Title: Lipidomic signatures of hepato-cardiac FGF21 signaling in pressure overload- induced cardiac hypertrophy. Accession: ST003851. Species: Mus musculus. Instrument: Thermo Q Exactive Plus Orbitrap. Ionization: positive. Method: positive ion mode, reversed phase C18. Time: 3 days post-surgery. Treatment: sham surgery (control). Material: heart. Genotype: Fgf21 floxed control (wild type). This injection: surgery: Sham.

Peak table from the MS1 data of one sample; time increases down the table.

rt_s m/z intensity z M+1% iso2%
108 623.287 8.1e4 - - -
108 1198.587 7.6e4 1 109 84
108 426.394 7.3e4 - - -
108 797.538 7.3e4 - - -
109 326.304 3.5e5 1 21 -
109 287.236 1.0e5 - - -
109 637.339 9.0e4 - - -
109 631.330 8.3e4 - - -
110 369.383 2.3e5 1 23 -
110 399.394 1.2e5 - - -
110 686.541 8.4e4 - - -
110 441.441 7.9e4 - - -
110 412.389 7.7e4 - - -
110 261.228 7.6e4 - - -
111 550.386 4.7e5 1 31 -
111 767.556 2.9e5 - - -
111 540.446 2.6e5 - - -
111 354.336 2.1e5 - - -
111 195.123 1.8e5 - - -
111 384.281 1.5e5 - - -
111 723.530 1.2e5 - - -
111 362.268 1.1e5 - - -
111 336.325 1.0e5 - - -
111 736.475 8.0e4 - - -
111 648.423 7.6e4 - - -
112 554.176 3.1e5 1 38 21
112 582.207 2.2e5 1 38 -
112 371.101 1.8e5 - - -
112 566.345 1.5e5 1 36 -
113 430.388 1.3e6 1 26 -
113 464.313 1.2e5 - - -
113 642.515 1.1e5 - - -
114 504.306 5.7e5 1 24 -
114 440.409 5.5e5 1 26 -
114 400.378 4.3e5 1 25 -
114 496.421 2.4e5 1 27 -
114 526.287 1.6e5 - - -
114 472.400 1.4e5 1 27 -
114 386.165 1.2e5 - - -
115 385.379 1.2e5 - - -
115 650.403 9.7e4 - - -
115 585.271 8.1e4 - - -
115 396.383 1.4e5 - - -
116 370.368 5.6e5 1 24 -
116 225.209 1.6e5 - - -
116 598.489 1.4e5 - - -
116 854.555 8.7e4 1 51 -
116 438.394 6.7e4 - - -
117 452.395 2.2e5 1 26 -
118 298.346 1.1e5 - - -
119 282.279 4.9e5 1 18 -
119 767.557 3.7e5 1 48 -
119 384.282 9.2e4 - - -
119 674.439 1.2e5 1 39 -
120 727.601 6.2e5 1 42 -
120 415.237 5.8e5 1 21 -
120 691.530 5.7e5 1 36 -
120 353.266 3.4e5 1 17 -
120 713.585 3.1e5 1 42 -
120 399.259 3.1e5 1 23 -
120 745.514 2.0e5 - - -
120 408.368 1.5e5 - - -
120 714.606 1.4e5 - - -
120 483.224 1.3e5 - - -
120 726.604 1.3e5 - - -
120 554.463 1.3e5 - - -
120 425.222 1.2e5 - - -
120 437.193 7.2e4 - - -
120 686.440 7.1e4 - - -
121 313.273 2.2e5 - - -
121 331.284 1.8e5 - - -
121 352.233 1.3e5 - - -
121 533.280 1.1e5 - - -
121 480.405 1.0e5 - - -
121 726.471 8.5e4 - - -
121 472.381 6.9e4 - - -
123 473.265 1.4e5 - - -
123 508.377 1.4e5 1 25 -
123 444.380 8.3e4 - - -
124 431.384 1.8e5 1 26 -
124 510.437 1.1e5 - - -
124 364.342 8.9e4 - - -
124 445.400 6.7e4 - - -
125 584.395 2.3e5 1 34 -
125 206.102 7.8e4 - - -
126 546.371 3.3e5 1 35 -
126 560.387 2.5e5 1 35 -
126 195.123 1.5e5 - - -
126 459.266 1.3e5 - - -
126 488.410 8.5e4 - - -
126 504.324 7.7e4 - - -
126 642.515 7.0e4 - - -
128 335.163 1.4e5 - - -
128 321.147 1.4e5 - - -
128 850.542 9.1e4 2 100 -
128 604.129 8.3e4 - - -
128 804.835 7.8e4 3 126 -
129 538.386 1.2e6 1 28 4
129 510.391 3.8e5 1 29 -
129 740.386 1.0e5 - - -
129 466.409 8.9e4 - - -
129 698.340 8.2e4 - - -
130 598.488 8.6e4 - - -
131 466.329 1.9e6 1 25 3
131 488.311 1.9e5 1 30 -
132 738.470 1.0e5 1 48 -
133 442.388 1.8e5 1 25 33
133 394.216 1.6e5 - - -
133 384.383 9.9e4 - - -
133 337.167 9.3e4 - - -
133 554.463 9.1e4 - - -
133 338.165 6.7e4 - - -
134 182.190 7.3e4 - - -
135 433.285 1.1e6 1 27 4
135 228.196 2.4e5 - - -
135 431.385 2.4e5 1 27 -
135 432.278 1.9e5 - - -
135 445.400 1.0e5 - - -
135 244.191 9.5e4 - - -
137 468.345 1.1e5 1 23 -
137 510.437 8.7e4 - - -
138 321.148 8.4e4 - - -
138 335.163 8.0e4 - - -
138 227.206 7.0e4 - - -
139 517.368 6.9e4 1 51 -
140 623.573 1.5e5 1 46 -
141 466.411 9.2e4 - - -
143 484.436 1.3e5 - - -
144 695.558 9.6e4 1 43 -
144 348.282 6.7e4 - - -
145 422.384 8.1e4 - - -
146 452.387 8.9e4 - - -
148 503.859 8.3e4 2 55 -
149 328.321 6.0e5 1 22 -
149 211.194 1.7e5 - - -
149 930.427 1.2e5 1 59 -
149 885.368 9.3e4 1 61 -
149 902.395 7.4e4 1 62 -
150 525.872 1.7e5 2 81 -
150 544.392 1.4e5 1 28 -
150 558.408 8.3e4 - - -
152 340.393 4.9e5 1 25 -
153 695.557 7.4e4 1 46 -
155 455.334 1.3e5 - - -
155 478.410 1.1e5 - - -
155 310.310 8.0e4 - - -
155 415.342 6.9e4 - - -
156 284.295 1.9e5 1 20 -
157 552.403 6.2e5 1 29 -
157 512.395 8.9e4 - - -
158 466.368 7.4e5 1 35 -
158 456.405 4.9e5 1 30 -
158 454.426 1.5e5 1 31 -
159 525.872 7.3e4 2 78 -
161 482.420 1.8e5 1 29 -
162 628.196 4.1e5 1 47 31
162 458.472 3.5e5 1 34 -
162 656.227 1.3e5 1 49 28
165 598.411 2.2e5 1 41 -
165 225.209 2.0e5 - - -
166 468.441 2.1e5 1 29 -
169 659.482 7.2e4 2 80 -
171 836.544 6.7e4 1 45 -
172 637.469 8.0e4 2 87 -
174 450.431 8.9e5 1 32 -
174 615.456 8.7e4 2 69 -
175 511.256 1.4e5 - - -
175 468.441 1.4e5 1 31 -
175 401.341 1.1e5 - - -
176 194.117 4.7e5 - - -
176 195.123 1.8e5 - - -
176 770.668 7.5e4 1 58 -
177 769.648 8.7e5 1 43 10
177 443.268 8.2e5 1 24 -
177 359.315 7.5e5 1 22 -
177 746.596 6.8e5 - - -
177 801.577 5.6e5 1 43 10
177 341.305 5.3e5 1 22 -
177 742.637 3.1e5 - - -
177 185.983 3.0e5 - - -
177 427.291 2.6e5 1 25 -
177 838.560 2.6e5 1 45 -
177 376.342 2.4e5 - - -
177 770.536 2.4e5 1 44 -
177 763.566 2.4e5 1 42 -
177 437.194 2.2e5 1 26 -
177 768.652 2.0e5 - - -
177 175.955 1.7e5 - - -
177 184.986 1.5e5 - - -
177 229.227 1.5e5 - - -
177 174.957 1.4e5 - - -
177 818.567 1.2e5 - - -
177 290.268 1.2e5 - - -
177 365.323 1.2e5 - - -
177 741.583 1.1e5 - - -
177 460.258 1.1e5 - - -
177 453.254 1.0e5 - - -
177 791.548 9.5e4 - - -
177 785.600 9.0e4 1 64 -
177 290.160 8.4e4 - - -
